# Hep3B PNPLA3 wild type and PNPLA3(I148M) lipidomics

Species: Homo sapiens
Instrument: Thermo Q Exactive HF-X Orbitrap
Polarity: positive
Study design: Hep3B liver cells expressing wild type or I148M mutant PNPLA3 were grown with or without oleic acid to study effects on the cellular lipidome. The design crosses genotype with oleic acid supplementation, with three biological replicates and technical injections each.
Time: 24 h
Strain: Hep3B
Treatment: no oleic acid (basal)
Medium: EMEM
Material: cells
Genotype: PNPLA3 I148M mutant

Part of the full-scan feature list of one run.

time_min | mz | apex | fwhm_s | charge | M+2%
18.51 | 882.7330 | 3.9e7 | 5 | 1 | 22
18.53 | 1467.0051 | 1.1e7 | 8 | 1 | -
18.58 | 636.6649 | 1.3e7 | 5 | 1 | 11
18.66 | 678.6754 | 2.6e7 | 4 | 1 | 12
18.66 | 660.6648 | 1.7e7 | 4 | 1 | 12
18.66 | 700.6574 | 9.2e6 | 4 | 1 | -
18.73 | 1416.9895 | 1.6e7 | 10 | 1 | 41
18.75 | 840.7071 | 3.6e7 | 4 | 1 | -
18.75 | 866.7228 | 3.2e7 | 7 | 1 | 26
18.75 | 845.6625 | 7.2e6 | 5 | 1 | 20
18.79 | 383.3304 | 9.2e6 | 9 | 1 | 4
18.82 | 1443.0053 | 3.2e7 | 10 | 1 | 42
18.84 | 892.7383 | 2.0e7 | 11 | 1 | -
18.87 | 919.7560 | 9.5e6 | 9 | - | -
18.87 | 968.7700 | 7.6e6 | 6 | 1 | 43
18.90 | 942.7540 | 1.8e7 | 5 | 1 | -
18.91 | 1469.0207 | 2.8e7 | 10 | 1 | 47
18.98 | 816.7066 | 1.3e7 | 6 | 1 | -
19.01 | 842.7226 | 1.5e7 | 9 | - | -
19.07 | 771.6466 | 8.4e6 | 7 | 1 | 16
19.09 | 766.6914 | 5.3e7 | 8 | 1 | 15
19.09 | 740.6757 | 3.0e7 | 5 | 1 | 14
19.09 | 994.7850 | 1.9e7 | 4 | 1 | 39
19.09 | 880.7379 | 8.8e6 | 6 | 1 | 25
19.10 | 918.7538 | 1.3e7 | 8 | - | -
19.12 | 968.7695 | 6.2e7 | 5 | 1 | 29
19.13 | 1419.0051 | 1.1e7 | 13 | 1 | 37
19.18 | 792.7069 | 3.9e7 | 17 | 1 | -
19.18 | 1445.0206 | 3.5e7 | 11 | 1 | 40
19.18 | 819.7254 | 1.9e7 | 24 | - | -
19.21 | 868.7382 | 4.1e7 | 8 | 1 | -
19.21 | 842.7225 | 3.1e7 | 5 | 1 | -
19.26 | 1471.0363 | 3.9e7 | 10 | 1 | 44
19.28 | 863.6906 | 4.1e7 | 4 | 1 | 22
19.28 | 907.7266 | 1.7e7 | 4 | 1 | 23
19.28 | 885.6723 | 1.1e7 | 4 | 1 | 21
19.29 | 880.7170 | 1.2e8 | 4 | 1 | 22
19.31 | 970.7850 | 4.4e7 | 8 | 1 | 31
19.32 | 944.7695 | 7.2e7 | 5 | 1 | -
19.34 | 996.8005 | 1.3e7 | 9 | 1 | 42
19.38 | 806.7226 | 1.8e7 | 16 | 1 | 19
19.40 | 894.7538 | 3.0e8 | 7 | 1 | -
19.40 | 920.7695 | 1.3e8 | 12 | 1 | -
19.40 | 818.7225 | 3.0e7 | 24 | - | -
19.40 | 780.7068 | 2.5e7 | 7 | 1 | 16
19.40 | 899.7091 | 1.9e7 | 8 | 1 | -
19.40 | 915.6833 | 8.1e6 | 8 | 1 | -
19.41 | 868.7382 | 2.3e8 | 5 | 1 | -
19.41 | 873.6932 | 1.5e7 | 5 | 1 | -
19.41 | 754.6914 | 7.7e6 | 6 | 1 | 15
19.48 | 946.7851 | 7.6e7 | 12 | 1 | -
19.48 | 832.7383 | 1.3e7 | 17 | 1 | -
19.48 | 951.7403 | 7.3e6 | 7 | 1 | -
19.50 | 996.8006 | 1.3e7 | 5 | 1 | -
19.50 | 925.7249 | 1.2e7 | 6 | 1 | -
19.54 | 970.7856 | 9.1e6 | 6 | 1 | -
19.54 | 1421.0204 | 7.3e6 | 12 | - | -
19.56 | 882.7540 | 1.0e7 | 11 | - | -
19.59 | 972.8004 | 2.9e7 | 11 | 1 | -
19.59 | 1473.0510 | 1.5e7 | 11 | 1 | 42
19.59 | 1447.0360 | 1.5e7 | 11 | 1 | 41
19.60 | 875.7090 | 1.2e7 | 7 | 1 | 21
19.60 | 849.6936 | 9.0e6 | 4 | 1 | -
19.62 | 844.7382 | 9.5e7 | 5 | 1 | -
19.62 | 901.7243 | 9.6e6 | 8 | 1 | 29
19.63 | 870.7539 | 1.6e8 | 7 | 1 | -
19.67 | 934.7850 | 2.5e7 | 5 | 1 | 25
19.67 | 826.6966 | 8.2e6 | 14 | 1 | -
19.69 | 908.7694 | 6.0e7 | 6 | 1 | -
19.69 | 521.4560 | 1.8e7 | 7 | 1 | -
19.69 | 575.5028 | 9.0e6 | 12 | 1 | -
19.70 | 794.7227 | 4.6e8 | 6 | 1 | 16
19.70 | 549.4873 | 2.1e7 | 8 | 1 | -
19.70 | 799.6777 | 1.9e7 | 8 | 1 | 16
19.70 | 523.4719 | 1.8e7 | 5 | 1 | 8
19.70 | 1571.4119 | 1.1e7 | 5 | 1 | 53
19.70 | 577.5185 | 9.1e6 | 5 | - | -
19.70 | 1597.4270 | 8.8e6 | 6 | 1 | 77
19.72 | 820.7382 | 3.2e8 | 12 | 1 | 18
19.72 | 768.7070 | 2.3e8 | 5 | 1 | 15
19.72 | 882.7537 | 3.1e7 | 5 | 1 | -
19.72 | 495.4403 | 1.9e7 | 6 | 1 | 7
19.72 | 773.6623 | 1.0e7 | 4 | 1 | 13
19.73 | 547.4715 | 7.9e6 | 10 | 1 | -
19.75 | 825.6937 | 1.5e7 | 14 | - | -
19.75 | 681.6499 | 1.4e7 | 356 | - | -
19.75 | 996.8004 | 7.3e6 | 4 | 1 | -
19.76 | 922.7850 | 8.9e7 | 10 | 1 | -
19.79 | 846.7539 | 2.0e8 | 16 | 1 | 20
19.79 | 896.7693 | 1.7e8 | 5 | 1 | -
19.79 | 901.7249 | 8.6e6 | 6 | 1 | -
19.82 | 870.7538 | 1.3e8 | 5 | 1 | -
19.82 | 1024.8318 | 2.3e7 | 5 | 1 | 30
19.82 | 851.7093 | 1.1e7 | 12 | 1 | 22
19.82 | 875.7091 | 7.7e6 | 5 | 1 | -
19.84 | 998.8164 | 5.8e7 | 4 | 1 | -
19.88 | 872.7691 | 1.3e8 | 19 | 1 | -
19.88 | 884.7695 | 3.4e7 | 7 | 1 | -
19.88 | 910.7851 | 2.7e7 | 8 | 1 | 26
19.88 | 782.7226 | 1.5e7 | 4 | 1 | -
19.88 | 877.7245 | 9.8e6 | 7 | 1 | -
19.90 | 858.7541 | 1.6e7 | 5 | 1 | -
19.93 | 972.8007 | 5.9e7 | 5 | 1 | -
19.93 | 953.7559 | 1.0e7 | 5 | 1 | 22
19.94 | 948.8009 | 2.7e8 | 5 | 1 | 27
19.96 | 927.7408 | 2.2e7 | 5 | 1 | -
19.96 | 943.7148 | 8.9e6 | 5 | 1 | -
19.97 | 922.7853 | 8.6e8 | 5 | 1 | -
19.97 | 834.7539 | 1.1e8 | 10 | 1 | 17
19.97 | 577.5184 | 1.3e7 | 5 | 1 | 8
19.97 | 1827.5361 | 9.1e6 | 3 | 1 | 73
19.99 | 808.7382 | 1.1e8 | 6 | 1 | 16
19.99 | 1801.5224 | 8.4e6 | 3 | 1 | 76
20.00 | 896.7696 | 7.2e8 | 5 | 1 | -
20.00 | 782.7225 | 4.3e7 | 5 | 1 | 15
20.00 | 551.5031 | 1.1e7 | 5 | 1 | -
20.02 | 901.7247 | 2.1e7 | 5 | 1 | -
20.02 | 917.6984 | 8.2e6 | 5 | 1 | -
20.03 | 974.8163 | 5.3e7 | 5 | 1 | -
20.03 | 1000.8318 | 2.8e7 | 7 | 1 | 31
20.05 | 886.7851 | 3.0e7 | 12 | 1 | 25
20.05 | 936.8006 | 1.3e7 | 11 | - | -
20.06 | 860.7696 | 7.9e7 | 7 | 1 | 20
20.06 | 820.7381 | 4.0e7 | 5 | - | -
20.09 | 950.8159 | 1.2e8 | 10 | - | -
20.11 | 929.7560 | 2.0e7 | 6 | 1 | 22
20.14 | 912.7994 | 1.6e7 | 7 | - | -
20.15 | 898.7853 | 5.6e8 | 5 | 1 | 22
20.15 | 924.8008 | 4.0e8 | 7 | 1 | 24
20.15 | 951.8189 | 8.8e7 | 10 | 1 | 10
20.15 | 903.7408 | 2.0e7 | 7 | 1 | 24
20.16 | 976.8310 | 4.3e7 | 5 | 1 | 27
20.16 | 877.7250 | 8.6e6 | 4 | 1 | -
20.16 | 1026.8475 | 7.4e6 | 5 | 1 | 34
20.18 | 872.7696 | 2.9e8 | 5 | 1 | -
20.18 | 1755.5350 | 7.1e6 | 5 | 1 | -
20.20 | 856.8089 | 8.5e6 | 5 | 1 | -
20.20 | 1729.5208 | 7.8e6 | 5 | 1 | -
20.20 | 962.8166 | 7.8e6 | 6 | 1 | -
20.21 | 829.7977 | 6.3e8 | 5 | 1 | 16
20.21 | 570.5467 | 4.1e7 | 5 | 1 | 8
20.21 | 828.7913 | 3.8e7 | 5 | - | -
20.21 | 1660.5371 | 2.9e7 | 5 | 1 | 67
20.21 | 1641.5649 | 1.5e7 | 4 | 1 | -
20.21 | 1686.5520 | 1.2e7 | 5 | 1 | 80
20.21 | 603.5340 | 1.2e7 | 6 | 1 | -
20.23 | 1634.5213 | 2.2e7 | 3 | 1 | 73
20.24 | 848.7695 | 1.0e9 | 12 | 1 | 19
20.24 | 1653.4905 | 5.5e7 | 6 | 1 | 72
20.24 | 1679.5062 | 3.2e7 | 9 | 1 | 67
20.24 | 575.5028 | 2.6e7 | 13 | 1 | -
20.24 | 936.8006 | 1.8e7 | 6 | 1 | -
20.25 | 822.7540 | 1.1e9 | 7 | 1 | 18
20.25 | 549.4872 | 6.9e7 | 7 | 1 | -
20.25 | 577.5185 | 4.3e7 | 7 | 1 | 8
20.25 | 827.7095 | 1.3e7 | 9 | 1 | -
20.27 | 523.4716 | 5.5e7 | 6 | 1 | 6
20.27 | 1627.4746 | 5.1e7 | 5 | 1 | 69
20.27 | 1601.4595 | 3.5e7 | 5 | 1 | 65
20.29 | 796.7383 | 5.4e8 | 5 | 1 | 16
20.29 | 551.5031 | 4.4e7 | 6 | 1 | 9
20.29 | 910.7850 | 2.3e7 | 5 | 1 | -
20.29 | 1575.4444 | 1.4e7 | 4 | 1 | 57
20.29 | 801.6937 | 8.0e6 | 6 | 1 | 21
20.30 | 950.8161 | 9.0e7 | 5 | 1 | -
20.30 | 601.5182 | 1.2e7 | 6 | 1 | -
20.31 | 874.7851 | 6.4e8 | 6 | 1 | 20
20.31 | 1705.5204 | 1.5e7 | 12 | 1 | 76
20.31 | 1731.5365 | 9.5e6 | 6 | 1 | 69
20.33 | 924.8006 | 1.3e8 | 5 | 1 | -
20.33 | 879.7407 | 1.2e7 | 12 | 1 | 24
20.34 | 964.8318 | 1.2e7 | 10 | 1 | 28
20.36 | 853.7251 | 1.7e7 | 14 | 1 | 21
20.38 | 898.7851 | 8.2e7 | 5 | 1 | -
20.38 | 938.8161 | 4.4e7 | 8 | 1 | 23
20.39 | 1002.8477 | 1.8e7 | 5 | 1 | 26
20.40 | 811.7574 | 2.5e7 | 5 | 1 | -
20.42 | 900.8008 | 3.9e8 | 6 | 1 | 22
20.42 | 905.7562 | 1.4e7 | 5 | 1 | 21
20.43 | 912.8007 | 4.6e7 | 7 | 1 | -
20.45 | 888.8007 | 1.8e8 | 6 | 1 | 21
20.45 | 976.8322 | 4.8e7 | 6 | 1 | -
20.45 | 886.7853 | 3.1e7 | 4 | 1 | -
20.48 | 862.7855 | 5.4e8 | 5 | 1 | 21
20.48 | 867.7406 | 1.6e7 | 5 | 1 | 18
20.48 | 1028.8627 | 1.2e7 | 6 | 1 | 32
20.48 | 589.5186 | 1.1e7 | 6 | 1 | -
20.48 | 1707.5365 | 8.8e6 | 4 | 1 | 75
20.49 | 563.5029 | 2.4e7 | 6 | 1 | -
20.49 | 1681.5222 | 1.0e7 | 5 | 1 | 76
20.51 | 836.7698 | 5.2e8 | 5 | 1 | 18
20.51 | 950.8166 | 1.9e8 | 5 | 1 | -
20.51 | 841.7250 | 1.5e7 | 6 | 1 | 18
20.51 | 1655.5070 | 8.5e6 | 5 | 1 | 68
20.54 | 924.8011 | 3.7e8 | 5 | 1 | -
20.54 | 810.7541 | 1.9e8 | 5 | 1 | 15
20.54 | 537.4873 | 1.2e7 | 5 | 1 | -
20.54 | 929.7570 | 9.8e6 | 5 | 1 | -
20.57 | 978.8477 | 1.8e8 | 5 | 1 | 27
20.57 | 1002.8478 | 3.7e7 | 5 | 1 | -
20.60 | 952.8323 | 6.5e8 | 5 | 1 | 24
20.60 | 957.7872 | 2.1e7 | 5 | 1 | 24
20.60 | 973.7612 | 7.5e6 | 5 | 1 | 26
20.61 | 822.7536 | 7.6e6 | 5 | 1 | -
20.63 | 926.8167 | 4.8e8 | 6 | 1 | 23
20.63 | 931.7722 | 1.6e7 | 5 | 1 | 21
20.63 | 941.8353 | 9.7e6 | 6 | 1 | -
20.64 | 369.3513 | 1.2e8 | 4 | 1 | 4
20.64 | 714.6179 | 9.8e7 | 4 | 1 | 16
20.64 | 1411.2019 | 3.5e7 | 4 | 1 | 62
20.64 | 1004.8605 | 1.5e7 | 10 | 1 | 33
20.66 | 914.8166 | 3.5e7 | 12 | 1 | 23
20.67 | 902.8164 | 8.1e8 | 4 | 1 | 21
20.67 | 907.7718 | 1.3e7 | 4 | 1 | -
20.67 | 1573.3859 | 9.3e6 | 4 | 1 | 63
20.69 | 1785.5845 | 1.1e7 | 4 | 1 | -
20.70 | 900.8010 | 1.4e8 | 5 | 1 | -
20.70 | 603.5342 | 5.4e7 | 6 | 1 | 13
20.70 | 1761.5839 | 4.1e7 | 4 | 1 | 76
20.70 | 881.7563 | 1.9e7 | 5 | 1 | 27
20.70 | 1759.5719 | 1.1e7 | 4 | 1 | -
20.72 | 876.8011 | 2.1e9 | 6 | 1 | 20
20.72 | 1735.5690 | 1.0e8 | 4 | 1 | 82
20.72 | 869.2580 | 1.0e7 | 4 | - | -
20.72 | 884.4421 | 9.5e6 | 4 | - | -
20.73 | 1709.5536 | 1.3e8 | 5 | 1 | 71
20.73 | 1715.5098 | 7.8e6 | 5 | 1 | -
20.75 | 850.7855 | 2.0e9 | 6 | 1 | 19
20.75 | 1683.5378 | 1.6e8 | 5 | 1 | 68
20.75 | 577.5186 | 1.5e8 | 6 | 1 | -
20.76 | 855.7408 | 1.8e7 | 9 | 1 | 20
20.76 | 1689.4960 | 7.9e6 | 5 | 1 | -
20.78 | 1657.5222 | 1.1e8 | 5 | 1 | 76
20.79 | 551.5030 | 1.4e8 | 6 | 1 | 7
20.79 | 1631.5069 | 8.1e7 | 5 | 1 | 60
20.81 | 824.7700 | 1.3e9 | 5 | 1 | 17
20.81 | 829.7251 | 2.0e7 | 6 | 1 | -
20.81 | 523.4717 | 1.0e7 | 5 | 1 | -
20.81 | 549.4874 | 9.7e6 | 6 | 1 | -
20.82 | 902.8166 | 3.1e8 | 6 | - | -
20.82 | 579.5344 | 2.0e7 | 5 | 1 | 10
20.84 | 952.8322 | 4.2e7 | 5 | 1 | -
20.84 | 966.8478 | 2.2e7 | 5 | 1 | 30
20.84 | 914.8164 | 1.0e7 | 5 | - | -
20.87 | 926.8167 | 2.7e7 | 5 | 1 | -
20.87 | 881.7563 | 1.3e7 | 5 | 1 | 18
20.88 | 940.8318 | 2.9e7 | 6 | 1 | -
20.90 | 1004.8639 | 1.2e7 | 7 | 1 | -
20.91 | 928.8321 | 2.0e8 | 7 | 1 | 26
20.91 | 916.8322 | 1.3e8 | 4 | 1 | 24
20.91 | 838.7853 | 1.2e8 | 5 | 1 | 16
20.91 | 956.8543 | 4.4e7 | 5 | - | -
20.91 | 369.3513 | 3.8e7 | 4 | 1 | 4
20.91 | 690.6181 | 1.9e7 | 4 | 1 | 13
20.91 | 1364.2059 | 1.2e7 | 4 | 1 | -
20.91 | 1363.2035 | 8.2e6 | 4 | - | -
20.91 | 933.7871 | 7.8e6 | 6 | 1 | 21
20.95 | 890.8168 | 5.1e8 | 6 | 1 | 21
20.95 | 914.8166 | 2.1e7 | 4 | 1 | -
20.95 | 895.7723 | 1.8e7 | 6 | 1 | 20
20.97 | 591.5343 | 2.4e7 | 6 | 1 | 8
20.97 | 1737.5853 | 9.4e6 | 4 | 1 | 76
20.98 | 864.8011 | 7.5e8 | 5 | 1 | 20
20.98 | 701.6186 | 4.0e7 | 357 | 1 | -
20.98 | 978.8478 | 1.8e7 | 7 | 1 | -
20.98 | 1711.5691 | 1.5e7 | 5 | 1 | 80
20.98 | 716.6332 | 1.4e7 | 5 | 1 | 28
20.98 | 920.8251 | 8.7e6 | 6 | 1 | 24
20.98 | 885.7306 | 7.2e6 | 5 | 1 | -
21.00 | 869.7563 | 2.5e7 | 6 | 1 | 21
21.01 | 1006.8790 | 3.3e7 | 9 | 1 | 30
21.01 | 565.5187 | 2.1e7 | 5 | 1 | 8
21.01 | 1685.5525 | 1.1e7 | 4 | 1 | 65
21.03 | 838.7855 | 3.9e8 | 5 | 1 | 17
21.03 | 843.7406 | 1.6e7 | 5 | 1 | 18
21.04 | 952.8324 | 4.8e7 | 5 | 1 | -
21.06 | 980.8636 | 1.8e8 | 6 | 1 | 27
21.09 | 369.3513 | 4.9e7 | 4 | 1 | 4
21.09 | 742.6492 | 3.6e7 | 4 | 1 | 17
21.10 | 954.8479 | 2.8e8 | 5 | 1 | 24
21.10 | 942.8479 | 1.6e7 | 10 | 1 | 27
21.10 | 959.8033 | 1.0e7 | 4 | 1 | 26
21.12 | 930.8477 | 4.1e8 | 4 | 1 | 24
21.12 | 935.8028 | 1.5e7 | 4 | 1 | 32
21.12 | 968.8634 | 7.3e6 | 10 | 1 | 35
21.15 | 909.7877 | 3.2e7 | 4 | 1 | 20
21.15 | 631.5652 | 1.9e7 | 5 | 1 | 11
21.15 | 1817.6460 | 1.4e7 | 4 | 1 | 80
21.15 | 960.8572 | 1.1e7 | 4 | 1 | -
21.15 | 925.7625 | 8.3e6 | 4 | 1 | 24
21.16 | 904.8321 | 1.4e9 | 6 | 1 | 22
21.16 | 1791.6312 | 4.3e7 | 4 | 1 | 83
21.18 | 928.8317 | 8.8e7 | 4 | 1 | -
21.18 | 603.5343 | 1.3e7 | 6 | 1 | -
21.19 | 605.5496 | 6.1e7 | 6 | 1 | 12
21.19 | 1765.6156 | 6.1e7 | 4 | 1 | 79
21.21 | 878.8165 | 2.2e9 | 5 | 1 | 20
21.21 | 1739.5999 | 9.0e7 | 4 | 1 | 79
21.21 | 883.7714 | 3.2e7 | 5 | 1 | 17
21.21 | 934.8421 | 1.1e7 | 5 | 1 | 21
21.22 | 577.5185 | 4.6e7 | 6 | 1 | -
21.25 | 579.5341 | 1.1e8 | 6 | 1 | 8
21.25 | 1713.5845 | 7.3e7 | 5 | 1 | 77
21.26 | 852.8009 | 1.5e9 | 5 | 1 | 18
21.26 | 1687.5686 | 6.7e7 | 4 | 1 | 73
21.26 | 551.5029 | 5.1e7 | 5 | 1 | 8
21.26 | 908.8247 | 8.7e6 | 5 | 1 | -
21.28 | 857.7559 | 3.1e7 | 5 | 1 | 19
21.28 | 1501.3853 | 8.2e6 | 6 | 1 | 57
21.28 | 873.7300 | 7.5e6 | 5 | 1 | -
21.31 | 666.6185 | 2.5e7 | 6 | 1 | 16
21.31 | 1263.1706 | 1.4e7 | 6 | 1 | 52
21.32 | 369.3513 | 2.7e8 | 5 | 1 | 4
21.32 | 692.6336 | 5.5e7 | 5 | 1 | 15
21.32 | 1289.1876 | 1.5e7 | 5 | 1 | 50
21.32 | 1211.1396 | 1.5e7 | 4 | 1 | 44
21.34 | 944.8635 | 2.7e7 | 6 | 1 | 33
21.34 | 1341.2191 | 8.1e6 | 5 | 1 | 43
21.36 | 982.8791 | 4.2e7 | 6 | 1 | 36
21.37 | 745.6560 | 7.4e6 | 12 | - | -
21.39 | 918.8482 | 1.7e8 | 5 | 1 | 23
21.39 | 956.8636 | 6.5e7 | 7 | 1 | 25
21.39 | 718.6489 | 2.5e7 | 6 | 1 | 17
21.39 | 923.8034 | 8.3e6 | 6 | 1 | 21
21.40 | 1006.8790 | 1.2e7 | 7 | 1 | -
21.43 | 892.8325 | 4.0e8 | 5 | 1 | 20
21.43 | 897.7874 | 2.1e7 | 5 | 1 | 20
21.47 | 866.8168 | 2.7e8 | 5 | 1 | 20
21.47 | 1008.8943 | 2.1e7 | 9 | 1 | 28
21.47 | 871.7721 | 1.2e7 | 4 | 1 | 21
21.49 | 980.8635 | 1.0e7 | 5 | 1 | -
21.49 | 1291.2029 | 7.6e6 | 4 | 1 | 52
21.52 | 1381.2497 | 1.5e7 | 5 | 1 | 62
21.53 | 744.6649 | 4.1e8 | 5 | 1 | 17
21.53 | 369.3513 | 3.4e8 | 5 | 1 | 4
21.53 | 1471.2962 | 9.8e7 | 5 | 1 | 64
21.53 | 749.6201 | 1.1e7 | 7 | 1 | 17
21.55 | 958.8789 | 8.9e7 | 6 | 1 | 29
21.56 | 1659.4953 | 7.8e6 | 5 | 1 | 78
21.58 | 932.8637 | 4.8e8 | 6 | 1 | 23
21.58 | 1497.3120 | 7.7e6 | 4 | 1 | 70
21.59 | 770.6805 | 4.1e7 | 4 | 1 | 19
21.59 | 685.6237 | 1.9e7 | 551 | 1 | -
21.59 | 937.8192 | 1.4e7 | 5 | 1 | 21
21.61 | 633.5812 | 1.2e7 | 7 | 1 | 12
21.62 | 956.8637 | 1.8e7 | 5 | 1 | -
21.62 | 985.8937 | 9.4e6 | 15 | 1 | -
21.62 | 1821.6792 | 9.2e6 | 5 | 1 | 100
21.64 | 906.8483 | 9.0e8 | 5 | 1 | 22
21.64 | 911.8033 | 3.1e7 | 5 | 1 | 23
21.64 | 1795.6631 | 2.2e7 | 4 | 1 | 77
21.64 | 605.5499 | 1.9e7 | 6 | 1 | -
21.64 | 962.8728 | 1.2e7 | 5 | 1 | 19
21.64 | 927.7768 | 8.0e6 | 5 | 1 | 28
21.67 | 1769.6476 | 2.1e7 | 4 | 1 | 80
21.68 | 880.8327 | 9.6e8 | 4 | 1 | 20
21.68 | 579.5344 | 3.7e7 | 5 | 1 | 9
21.68 | 885.7879 | 2.8e7 | 4 | 1 | 20
21.68 | 1743.6318 | 2.6e7 | 4 | 1 | 72
21.68 | 607.5657 | 2.5e7 | 5 | 1 | 10
21.68 | 936.8581 | 1.2e7 | 4 | 1 | 20
21.71 | 1538.4767 | 8.8e6 | 4 | 1 | 52
21.72 | 1333.3215 | 1.1e8 | 4 | 1 | 47
21.72 | 1991.9716 | 7.8e6 | 4 | - | -
21.74 | 675.6774 | 7.1e7 | 5 | 1 | 12
21.74 | 1983.9254 | 2.0e7 | 4 | 1 | 85
21.74 | 1332.3153 | 1.2e7 | 4 | - | -
21.74 | 1026.9950 | 1.0e7 | 4 | 1 | 30
21.75 | 1326.2776 | 2.0e8 | 5 | 1 | 49
21.75 | 243.2106 | 1.4e7 | 7 | 1 | -
21.75 | 1325.2714 | 1.3e7 | 5 | - | -
21.75 | 287.2730 | 9.7e6 | 7 | 1 | -
21.75 | 259.2418 | 8.1e6 | 7 | 1 | -
21.77 | 369.3512 | 1.2e9 | 7 | 1 | 4
21.77 | 668.6335 | 1.6e8 | 6 | 1 | 12
21.77 | 1976.8805 | 3.4e7 | 4 | 1 | 100
21.77 | 1019.9510 | 2.2e7 | 6 | 1 | 33
21.77 | 257.2261 | 1.3e7 | 6 | 1 | -
21.77 | 215.1793 | 9.6e6 | 5 | 1 | -
21.77 | 273.2573 | 7.2e6 | 5 | 1 | -
21.78 | 1319.2341 | 3.3e8 | 5 | 1 | 49
21.78 | 1969.8345 | 5.0e7 | 5 | 1 | 105
21.78 | 1302.2058 | 1.1e7 | 5 | 1 | 46
21.80 | 946.8789 | 1.7e7 | 7 | 1 | 26
21.81 | 1345.2495 | 2.4e7 | 5 | 1 | 53
21.83 | 920.8634 | 4.4e7 | 6 | 1 | 23
21.83 | 694.6491 | 2.4e7 | 6 | 1 | 18
21.83 | 1943.8191 | 9.5e6 | 4 | 1 | -
21.84 | 1293.2183 | 5.4e7 | 4 | 1 | 50
21.84 | 720.6648 | 2.6e7 | 4 | 1 | 14
21.84 | 1917.8029 | 1.6e7 | 4 | 1 | 106
21.87 | 1267.2029 | 1.5e8 | 4 | 1 | 47
21.87 | 1891.7882 | 8.0e7 | 4 | 1 | 105
21.87 | 642.6180 | 2.5e7 | 5 | 1 | 13
21.87 | 1250.1764 | 1.9e7 | 4 | 1 | 47
21.89 | 1307.2336 | 7.5e6 | 7 | 1 | 52
21.90 | 746.6810 | 1.6e8 | 5 | 1 | 16
21.90 | 894.8478 | 3.5e7 | 5 | 1 | 22
21.90 | 1371.2654 | 3.0e7 | 4 | 1 | 57
21.93 | 1010.9098 | 1.1e7 | 9 | 1 | -
